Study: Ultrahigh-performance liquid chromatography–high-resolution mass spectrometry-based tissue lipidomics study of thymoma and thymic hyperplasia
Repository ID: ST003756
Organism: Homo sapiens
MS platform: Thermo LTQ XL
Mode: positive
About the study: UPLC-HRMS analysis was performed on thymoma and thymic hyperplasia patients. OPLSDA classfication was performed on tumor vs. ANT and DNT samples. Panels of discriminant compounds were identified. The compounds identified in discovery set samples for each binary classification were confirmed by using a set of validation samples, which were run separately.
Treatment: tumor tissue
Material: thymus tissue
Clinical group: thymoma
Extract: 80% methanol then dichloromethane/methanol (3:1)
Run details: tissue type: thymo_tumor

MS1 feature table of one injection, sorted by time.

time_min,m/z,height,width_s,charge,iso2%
7.22,759.527,8.7e4,12,-,-
7.22,785.554,4.1e4,4,-,-
7.22,758.795,3.7e4,5,1,31
7.22,758.851,2.3e4,14,2,-
7.22,758.219,1.9e4,3,-,-
7.22,763.580,1.5e4,8,-,-
7.22,759.224,1.5e4,12,-,-
7.22,1185.837,1.5e4,12,1,-
7.22,760.400,1.4e4,10,3,-
7.22,764.313,1.4e4,12,-,-
7.22,752.893,1.4e4,15,-,-
7.22,759.321,1.3e4,11,-,-
7.22,759.241,1.3e4,7,-,-
7.22,757.866,1.1e4,10,3,-
7.24,758.662,7.2e4,7,-,-
7.24,785.614,4.0e4,5,-,-
7.24,758.353,3.5e4,13,3,-
7.24,759.781,2.5e4,12,1,-
7.24,820.581,1.9e4,14,-,-
7.24,813.544,1.3e4,14,-,-
7.24,761.024,1.3e4,12,-,-
7.24,784.363,1.0e4,16,3,-
7.24,241.416,9.8e3,12,-,-
7.25,784.440,3.0e4,5,-,-
7.25,784.464,2.8e4,12,-,-
7.25,784.718,2.5e4,12,-,-
7.25,784.729,2.2e4,12,-,-
7.25,192.984,1.2e4,11,-,-
7.25,758.921,1.2e4,7,-,-
7.25,315.319,1.0e4,11,-,-
7.27,700.571,1.1e5,12,1,-
7.27,784.656,8.3e4,9,1,-
7.27,784.505,5.1e4,12,1,18
7.27,196.148,3.8e4,16,-,-
7.27,273.493,3.0e4,8,-,-
7.27,785.500,2.7e4,12,1,-
7.27,171.352,2.6e4,6,-,-
7.27,690.505,2.6e4,12,-,-
7.27,192.855,2.5e4,12,-,-
7.27,171.463,2.2e4,10,-,-
7.27,198.728,1.3e4,12,-,-
7.27,783.069,1.2e4,11,-,-
7.27,196.784,9.8e3,27,-,-
7.28,785.636,4.8e4,10,1,-
7.28,784.418,2.2e4,9,3,-
7.28,784.786,1.7e4,13,-,-
7.28,784.317,1.6e4,9,-,-
7.28,787.143,1.0e4,8,-,-
7.30,812.539,2.4e4,12,-,-
7.30,198.741,2.3e4,7,-,-
7.30,821.584,1.4e4,18,-,-
7.30,192.977,1.2e4,11,-,-
7.30,900.552,1.1e4,12,-,-
7.31,196.399,1.9e4,16,-,-
7.31,785.693,1.5e4,13,1,-
7.31,1199.347,1.4e4,4,-,-
7.31,785.410,1.0e4,10,3,-
7.33,785.558,7.8e4,11,1,-
7.34,784.520,7.2e4,10,1,18
7.34,759.510,3.5e4,6,-,-
7.34,784.496,3.2e4,17,-,-
7.34,784.482,3.0e4,12,-,-
7.34,784.454,2.4e4,13,1,-
7.34,787.609,2.3e4,9,-,-
7.34,758.787,1.1e4,6,-,-
7.34,784.295,1.1e4,11,2,-
7.36,784.664,5.2e4,14,1,20
7.36,705.534,1.2e4,12,-,-
7.36,784.321,1.0e4,7,-,-
7.37,785.624,6.4e4,8,-,-
7.37,806.564,3.3e4,14,1,-
7.37,784.429,2.0e4,6,-,-
7.37,784.748,1.5e4,4,-,-
7.37,250.955,1.5e4,9,-,-
7.37,785.730,1.2e4,8,-,-
7.38,784.556,1.1e5,5,-,-
7.38,705.621,3.2e4,11,-,-
7.38,196.861,3.2e4,12,-,-
7.38,705.557,2.5e4,5,-,-
7.38,766.496,1.8e4,7,-,-
7.38,842.622,1.5e4,11,1,-
7.38,429.190,1.3e4,6,-,-
7.40,855.574,2.2e4,10,-,-
7.42,632.523,6.3e4,11,1,-
7.42,768.587,1.1e4,7,-,-
7.43,758.525,2.8e4,7,-,-
7.43,198.746,1.1e4,26,-,-
7.43,784.715,1.0e4,7,-,-
7.45,854.571,4.8e4,10,-,-
7.45,706.613,1.2e4,14,-,-
7.45,429.201,1.1e4,10,-,-
7.46,792.550,1.0e5,25,1,12
7.46,784.682,1.8e4,6,-,-
7.46,781.619,1.0e4,15,-,-
7.48,612.590,1.0e4,21,1,-
7.49,770.567,1.1e4,21,-,-
7.49,904.663,1.0e4,17,-,-
7.49,660.555,1.0e4,10,-,-
7.51,744.553,2.2e4,14,1,-
7.51,957.523,1.6e4,15,1,-
7.51,808.533,1.1e4,11,-,-
7.52,932.618,8.8e4,12,1,17
7.52,100.734,3.8e4,10,-,-
7.52,627.533,3.0e4,12,1,-
7.52,810.641,2.2e4,10,-,-
7.52,690.541,2.0e4,14,1,-
7.52,705.626,1.8e4,14,-,-
7.52,810.548,1.3e4,7,-,-
7.52,810.660,1.2e4,8,-,-
7.54,384.346,2.0e4,15,-,-
7.54,905.554,1.7e4,12,-,-
7.54,812.624,1.6e4,4,-,-
7.54,909.542,1.5e4,10,1,-
7.55,824.613,6.9e4,13,1,13
7.55,524.502,5.0e4,7,1,-
7.55,887.561,3.4e4,16,1,27
7.55,930.602,3.3e4,13,1,-
7.55,782.589,1.1e4,11,-,-
7.55,625.484,1.1e4,6,-,-
7.57,826.592,1.2e4,9,1,-
7.58,758.550,4.1e4,8,-,-
7.58,904.565,3.7e4,9,-,-
7.58,904.625,3.3e4,14,-,-
7.58,904.551,3.3e4,13,-,-
7.58,810.628,2.1e4,13,-,-
7.58,808.550,2.1e4,14,1,44
7.58,808.613,2.1e4,17,1,-
7.58,808.626,1.9e4,13,-,-
7.60,766.611,3.5e4,7,1,-
7.60,731.605,1.2e4,23,-,-
7.61,196.863,2.4e4,7,-,-
7.63,786.561,1.9e4,19,-,-
7.63,784.362,1.4e4,15,3,-
7.63,785.471,1.1e4,7,-,-
7.63,717.614,1.0e4,6,-,-
7.64,784.524,5.3e4,9,1,16
7.64,786.616,2.0e4,19,-,-
7.64,785.710,1.4e4,10,-,-
7.64,784.864,1.3e4,12,-,-
7.64,784.323,1.1e4,13,-,-
7.64,784.899,1.1e4,13,-,-
7.64,784.301,9.8e3,9,2,-
7.64,784.873,9.8e3,11,2,-
7.66,785.638,3.3e4,15,1,-
7.66,793.606,1.6e4,5,-,-
7.66,784.352,1.3e4,17,2,-
7.66,784.836,1.2e4,11,1,55
7.67,784.661,6.0e4,6,1,11
7.67,784.502,5.3e4,10,-,-
7.67,784.674,4.7e4,15,1,15
7.67,784.490,3.7e4,11,-,-
7.67,785.677,2.2e4,13,1,-
7.67,588.533,1.9e4,7,-,-
7.67,784.387,1.6e4,16,3,-
7.67,784.341,1.4e4,10,2,-
7.67,900.550,1.2e4,6,-,-
7.69,784.685,3.6e4,13,1,19
7.69,784.481,2.9e4,16,-,-
7.69,784.787,1.9e4,10,-,-
7.69,784.308,9.8e3,15,1,-
7.70,784.537,6.6e4,25,-,-
7.70,719.530,1.3e4,11,-,-
7.70,794.946,1.1e4,20,-,-
7.70,196.274,1.0e4,13,-,-
7.72,774.542,6.0e4,14,1,13
7.72,196.865,2.9e4,6,-,-
7.72,784.398,1.9e4,7,3,-
7.72,784.907,1.6e4,12,2,-
7.72,784.413,1.6e4,16,2,-
7.72,429.209,1.4e4,18,-,-
7.72,784.254,1.2e4,12,2,-
7.72,784.957,1.1e4,8,2,-
7.72,784.271,1.1e4,6,-,-
7.73,784.691,4.5e4,10,1,19
7.73,784.473,3.5e4,13,1,-
7.73,784.707,2.8e4,11,-,-
7.73,784.457,2.5e4,12,1,-
7.73,720.598,1.7e4,11,-,-
7.73,785.472,1.6e4,10,-,-
7.73,198.739,1.6e4,13,-,-
7.73,785.724,1.4e4,13,-,-
7.73,784.333,1.2e4,15,-,-
7.73,784.265,1.1e4,12,2,-
7.75,784.641,4.4e4,9,-,-
7.75,784.726,2.2e4,15,1,-
7.75,785.667,1.8e4,10,-,-
7.76,784.441,1.8e4,15,1,-
7.76,784.740,1.4e4,11,-,-
7.76,818.565,1.3e4,11,1,-
7.78,196.861,2.5e4,10,-,-
7.78,797.604,1.9e4,5,-,-
7.78,784.464,1.6e4,6,-,-
7.78,784.823,1.1e4,14,-,-
7.78,841.565,9.8e3,14,-,-
7.79,494.564,2.2e4,10,1,-
7.79,786.551,1.5e4,6,-,-
7.79,811.650,1.4e4,18,-,-
7.81,202.652,1.1e4,16,-,-
7.82,815.548,2.0e4,15,-,-
7.82,717.557,1.6e4,23,-,-
